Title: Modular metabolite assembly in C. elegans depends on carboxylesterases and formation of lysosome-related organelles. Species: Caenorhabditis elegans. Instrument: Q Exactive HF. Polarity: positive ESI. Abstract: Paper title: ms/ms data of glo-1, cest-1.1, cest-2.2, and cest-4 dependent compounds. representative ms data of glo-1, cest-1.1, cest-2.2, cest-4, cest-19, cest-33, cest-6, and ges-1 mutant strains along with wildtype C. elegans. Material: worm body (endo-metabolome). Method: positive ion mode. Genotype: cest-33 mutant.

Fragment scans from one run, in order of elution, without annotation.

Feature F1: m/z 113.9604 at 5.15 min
**large, 25-100%** 69.070, 72.937, 79.054, 96.077
**small, 0-25%** 68.050, 72.081, 86.095, 90.945, 97.060, 113.960

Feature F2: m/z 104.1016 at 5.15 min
**large, 25-100%** 60.081, 104.102
**small, 0-25%** 58.065, 78.997, 97.003

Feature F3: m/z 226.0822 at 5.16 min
**large, 25-100%** 124.049, 152.045, 194.056
**small, 0-25%** 90.974, 97.035, 166.061, 176.045, 184.072, 208.072

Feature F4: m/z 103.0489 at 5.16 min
**large, 25-100%** 84.958, 103.049
**small, 0-25%** 53.039, 56.965, 71.952, 81.033, 85.027, 95.046

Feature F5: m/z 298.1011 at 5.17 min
**large, 25-100%** 223.069, 239.064, 280.090, 298.101
**small, 0-25%** 84.958, 207.038, 221.053, 249.048, 255.095, 266.075

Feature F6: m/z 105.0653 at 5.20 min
**large, 25-100%** 79.054, 105.065
**small, 0-25%** 53.039, 95.046, 103.049

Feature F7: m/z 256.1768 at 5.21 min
**large, 25-100%** 169.134, 197.128, 256.177
**small, 0-25%** 70.065, 72.081, 98.056, 124.110, 127.085, 152.107, 239.150

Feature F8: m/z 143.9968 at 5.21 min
**large, 25-100%** 58.943, 84.080, 84.958, 85.064, 114.953, 116.968
**small, 0-25%** 85.027, 98.056, 115.961, 117.976

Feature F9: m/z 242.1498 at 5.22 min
**large, 25-100%** 182.129, 242.150
**small, 0-25%** 85.075, 98.056, 99.087, 100.071, 116.031, 143.118, 168.040, 198.160

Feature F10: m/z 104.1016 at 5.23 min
**large, 25-100%** 60.081, 104.102
**small, 0-25%** 58.065, 97.003

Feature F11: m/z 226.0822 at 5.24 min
**large, 25-100%** 124.049, 152.046, 194.056
**small, 0-25%** 90.974, 109.036, 166.061, 176.045, 184.072, 208.072

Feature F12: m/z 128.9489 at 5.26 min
**large, 25-100%** 55.055, 55.935, 69.070, 69.934, 83.085, 87.943, 105.950, 128.949
**small, 0-25%** 88.967, 111.076
